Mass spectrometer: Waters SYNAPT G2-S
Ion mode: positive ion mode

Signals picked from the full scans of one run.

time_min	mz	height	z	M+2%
13.80	259.867	1.8e2	-	-
13.88	262.857	1.7e3	-	-
13.88	275.888	1.3e3	-	-
13.88	411.756	1.1e3	1	-
13.88	234.863	9.9e2	-	-
13.88	101.940	9.9e2	-	-
13.88	196.410	5.0e2	-	-
13.88	263.869	4.9e2	-	-
13.88	278.343	4.4e2	-	-
13.88	240.392	4.2e2	-	-
13.88	425.785	3.5e2	-	-
13.88	246.863	3.5e2	-	-
13.88	136.463	3.4e2	-	-
13.88	347.818	3.0e2	-	-
13.88	127.458	2.9e2	-	-
13.88	350.887	2.4e2	-	-
13.88	124.976	2.4e2	-	-
13.88	192.914	2.0e2	-	-
13.88	183.958	1.7e2	-	-
13.94	303.884	6.8e2	-	-
13.94	177.902	4.7e2	-	-
13.94	233.878	3.8e2	-	-
13.94	149.959	3.3e2	-	-
13.94	412.757	3.2e2	-	-
13.94	267.876	2.7e2	-	-
13.94	231.885	2.6e2	-	-
13.94	129.983	2.6e2	-	-
13.94	373.813	2.5e2	-	-
13.94	308.868	2.5e2	-	-
13.94	142.930	2.4e2	-	-
13.94	145.104	2.3e2	-	-
13.94	210.408	2.1e2	-	-
13.94	336.863	1.8e2	-	-
13.94	410.817	1.6e2	-	-
14.02	196.912	1.4e3	-	-
14.02	367.829	1.1e3	-	-
14.02	219.898	6.8e2	-	-
14.02	172.862	5.9e2	-	-
14.02	238.934	4.7e2	-	-
14.02	408.853	3.7e2	-	-
14.02	280.866	3.4e2	-	-
14.02	368.826	3.1e2	-	-
14.02	174.877	2.5e2	-	-
14.02	169.915	2.2e2	-	-
14.02	270.895	2.1e2	-	-
14.02	179.938	2.0e2	-	-
14.02	240.889	2.0e2	-	-
14.02	233.912	1.7e2	-	-
14.02	417.809	1.5e2	-	-
14.07	247.893	1.3e3	-	-
14.07	276.884	8.9e2	-	-
14.07	367.823	5.9e2	-	-
14.07	218.867	5.6e2	-	-
14.07	173.984	5.6e2	-	-
14.07	322.888	5.5e2	-	-
14.07	250.953	3.9e2	-	-
14.07	227.949	3.8e2	-	-
14.07	171.944	3.1e2	-	-
14.07	471.788	2.9e2	-	-
14.07	182.935	2.6e2	-	-
14.07	116.928	2.3e2	-	-
14.07	464.739	1.6e2	-	-
14.07	170.931	1.3e2	-	-
14.07	148.978	1.3e2	-	-
14.15	185.894	2.6e2	-	-
14.15	229.884	2.3e2	-	-
14.15	394.792	1.8e2	-	-
14.15	257.881	1.8e2	-	-
14.15	369.825	1.6e2	-	-
14.21	179.917	1.0e3	1	-
14.21	251.903	7.4e2	-	-
14.21	348.887	5.2e2	-	-
14.21	311.935	2.3e2	-	-
14.21	207.944	1.8e2	-	-
14.21	297.841	1.7e2	-	-
14.21	371.866	1.4e2	-	-
14.26	210.930	3.8e2	-	-
14.26	201.926	2.8e2	-	-
14.34	193.930	5.4e2	-	-
14.34	445.805	4.1e2	-	-
14.34	282.223	2.4e2	-	-
14.34	317.852	2.3e2	-	-
14.34	552.745	1.5e2	-	-
14.40	247.885	5.7e2	-	-
14.40	217.894	3.6e2	-	-
14.40	361.818	2.6e2	-	-
14.40	118.976	2.1e2	-	-
14.40	145.967	1.3e2	-	-
14.48	191.932	8.4e2	-	-
14.48	330.866	2.1e2	-	-
14.53	252.896	3.5e2	-	-
14.67	412.764	2.4e2	-	-
14.67	221.162	1.5e2	-	-
